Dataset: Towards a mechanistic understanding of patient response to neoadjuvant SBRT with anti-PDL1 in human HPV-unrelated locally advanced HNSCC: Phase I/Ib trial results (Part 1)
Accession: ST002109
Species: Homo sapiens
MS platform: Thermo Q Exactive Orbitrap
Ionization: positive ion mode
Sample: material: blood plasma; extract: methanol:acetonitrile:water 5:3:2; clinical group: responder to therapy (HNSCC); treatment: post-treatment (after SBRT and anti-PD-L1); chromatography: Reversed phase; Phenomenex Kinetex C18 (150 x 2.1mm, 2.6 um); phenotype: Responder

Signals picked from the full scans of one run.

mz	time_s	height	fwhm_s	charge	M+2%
81.034	62	2.6e4	18	-	-
168.055	62	2.3e4	6	-	-
85.077	63	2.1e5	49	-	-
201.149	63	2.6e4	6	-	-
179.092	63	2.5e4	7	-	-
174.953	63	2.4e4	6	-	-
129.102	63	2.3e4	3	-	-
171.065	63	2.7e4	2	-	-
218.984	63	2.6e4	8	-	-
100.033	64	2.5e4	8	-	-
129.055	65	1.4e5	3	-	-
89.072	65	2.9e4	30	-	-
169.061	65	2.3e4	8	-	-
88.113	65	3.1e4	17	-	-
247.129	65	2.9e4	4	-	-
217.105	65	2.6e4	5	-	-
155.975	65	2.3e4	4	-	-
199.108	66	2.5e4	8	-	-
163.112	66	2.5e4	4	-	-
107.086	66	2.4e4	12	-	-
539.146	67	3.3e4	4	-	-
374.098	67	3.0e4	29	-	-
133.101	67	2.7e4	31	-	-
169.046	67	2.3e4	4	-	-
150.027	67	3.7e4	57	-	-
322.077	67	2.9e4	5	-	-
159.102	67	2.6e4	6	-	-
126.103	68	5.2e4	49	-	-
411.094	68	3.3e4	22	-	-
227.022	68	2.6e4	2	-	-
119.082	68	2.1e4	2	-	-
83.537	68	2.1e4	2	-	-
129.074	68	2.8e4	11	-	-
70.030	68	4.3e4	10	-	-
595.135	68	2.4e4	6	-	-
100.012	69	3.6e4	18	-	-
156.984	69	2.2e4	5	-	-
200.128	69	3.1e4	22	-	-
141.051	70	3.4e4	49	-	-
109.065	70	2.8e4	17	-	-
359.028	70	2.6e4	12	-	-
250.038	70	2.4e4	6	-	-
129.055	70	1.7e5	6	-	-
199.029	70	6.8e4	44	-	-
224.067	70	6.4e4	64	-	-
99.513	70	6.3e4	47	-	-
185.023	70	6.1e4	22	-	-
173.030	70	5.9e4	41	-	-
102.014	70	4.9e4	46	-	-
130.077	70	4.1e4	60	-	-
192.066	70	4.0e4	21	-	-
162.007	70	3.8e4	49	-	-
241.180	70	3.8e4	22	-	-
112.067	70	3.6e4	20	-	-
253.216	70	3.4e4	16	-	-
130.159	70	3.4e4	11	-	-
171.076	70	3.3e4	17	-	-
80.025	70	3.1e4	45	-	-
762.179	70	3.1e4	14	-	-
112.062	70	2.9e4	17	-	-
197.117	70	2.9e4	8	-	-
148.097	70	2.8e4	2	-	-
179.107	70	2.7e4	23	-	-
110.522	70	2.7e4	3	-	-
174.128	70	2.6e4	15	-	-
406.138	70	2.5e4	8	-	-
146.029	70	2.5e4	4	-	-
106.050	70	2.4e4	12	-	-
155.975	70	2.4e4	3	-	-
269.107	70	2.4e4	4	-	-
190.107	70	2.4e4	4	-	-
110.060	71	2.5e5	68	-	-
120.024	71	2.1e5	43	-	-
130.008	71	2.0e5	47	-	-
148.019	71	1.9e5	46	-	-
111.056	71	1.5e5	68	-	-
90.092	71	1.5e5	38	-	-
145.035	71	1.3e5	45	-	-
135.003	71	1.1e5	22	-	-
137.988	71	1.0e5	56	-	-
171.035	71	1.0e5	24	-	-
184.986	71	9.4e4	42	-	-
112.018	71	7.8e4	30	-	-
139.988	71	6.9e4	46	-	-
111.520	71	6.2e4	26	-	-
122.020	71	5.7e4	46	-	-
118.066	71	4.3e4	24	-	-
94.547	71	3.3e4	18	-	-
172.206	71	2.9e4	31	-	-
202.107	71	2.9e4	21	-	-
198.097	71	2.6e4	4	-	-
179.092	71	2.6e4	3	-	-
119.082	71	2.6e4	3	-	-
116.043	71	2.5e4	12	-	-
90.977	71	2.5e4	3	-	-
100.511	71	2.3e4	6	-	-
182.962	71	2.1e4	4	-	-
113.964	71	2.6e5	54	-	-
169.977	71	1.3e5	54	-	-
84.960	71	6.2e4	46	-	-
185.983	71	5.5e4	31	-	-
141.983	71	5.1e4	45	-	-
168.016	71	4.1e4	43	-	-
178.991	71	4.0e4	50	-	-
116.002	71	3.4e4	34	-	-
227.022	71	3.1e4	10	-	-
216.123	71	2.9e4	7	-	-
145.041	71	2.6e4	11	-	-
211.133	71	2.3e4	7	-	-
87.092	73	8.0e4	40	-	-
133.050	73	3.0e4	35	-	-
98.072	73	6.8e4	39	-	-
156.966	73	4.0e4	42	-	-
131.049	73	3.9e4	20	-	-
162.998	73	3.4e4	10	-	-
658.224	73	3.3e4	4	-	-
309.131	73	3.1e4	4	-	-
167.082	73	3.0e4	26	-	-
113.108	73	2.7e4	9	-	-
150.078	73	2.5e4	10	-	-
294.101	73	2.4e4	4	-	-
125.043	73	2.2e4	6	-	-
69.034	74	4.8e4	59	-	-
122.060	74	3.6e4	8	-	-
183.065	74	2.4e4	2	-	-
129.055	74	1.5e5	3	-	-
103.087	74	2.7e4	17	-	-
166.123	74	2.3e4	8	-	-
594.158	75	2.5e4	6	-	-
98.513	75	1.9e5	53	-	-
147.065	75	3.9e4	58	-	-
83.038	75	2.7e4	4	-	-
168.055	75	2.2e4	2	-	-
73.066	76	3.2e4	46	-	-
100.511	76	2.5e4	5	-	-
108.056	78	2.1e4	4	-	-
299.062	78	1.2e5	51	-	-
332.119	78	1.0e5	57	-	-
315.093	78	9.4e4	52	-	-
126.972	78	7.5e4	53	-	-
205.086	78	6.8e4	54	-	-
120.981	78	4.8e4	45	-	-
110.009	78	4.8e4	51	-	-
658.225	78	3.8e4	6	-	-
204.967	78	3.7e4	38	-	-
269.247	78	3.0e4	19	-	-
137.071	78	3.0e4	44	-	-
762.179	78	3.0e4	6	-	-
83.537	78	3.0e4	22	-	-
632.191	78	3.0e4	3	-	-
130.017	78	2.3e4	4	-	-
224.063	79	1.9e5	69	-	-
99.056	79	1.4e5	69	-	-
141.959	79	1.4e5	49	-	-
255.232	79	1.3e5	68	-	-
148.977	79	1.2e5	40	-	-
155.107	79	1.1e5	74	-	-
360.151	79	9.2e4	22	-	-
114.972	79	8.4e4	52	-	-
271.227	79	7.2e4	66	-	-
299.079	79	6.6e4	64	-	-
173.117	79	5.2e4	61	-	-
337.075	79	5.1e4	37	-	-
185.154	79	3.9e4	61	-	-
331.284	79	3.4e4	34	-	-
301.141	79	3.3e4	33	-	-
510.186	79	3.1e4	17	-	-
201.148	79	3.1e4	18	-	-
221.117	79	3.1e4	28	-	-
215.164	79	3.1e4	26	-	-
129.091	79	3.0e4	25	-	-
204.123	79	2.9e4	4	-	-
146.060	79	2.8e4	26	-	-
539.146	79	2.8e4	13	-	-
406.138	79	2.7e4	16	-	-
111.541	79	2.7e4	23	-	-
188.092	79	2.6e4	15	-	-
436.166	79	2.5e4	2	-	-
224.128	79	2.5e4	4	-	-
174.076	79	2.3e4	4	-	-
75.056	79	2.0e5	64	-	-
200.972	79	1.9e5	57	-	-
176.972	79	1.9e5	41	-	-
129.055	79	1.6e5	7	-	-
128.019	79	1.3e5	47	-	-
176.013	79	1.3e5	46	-	-
209.092	79	1.2e5	18	-	-
146.053	79	8.0e4	65	-	-
101.080	79	7.7e4	24	-	-
127.112	79	5.0e4	64	-	-
171.138	79	4.1e4	61	-	-
186.981	79	4.1e4	48	-	-
146.961	79	3.7e4	46	-	-
168.102	79	3.6e4	26	-	-
154.967	79	3.6e4	49	-	-
153.055	79	3.6e4	56	-	-
357.066	79	3.4e4	19	-	-
201.076	79	3.3e4	14	-	-
109.076	79	3.2e4	47	-	-
389.973	79	3.2e4	43	-	-
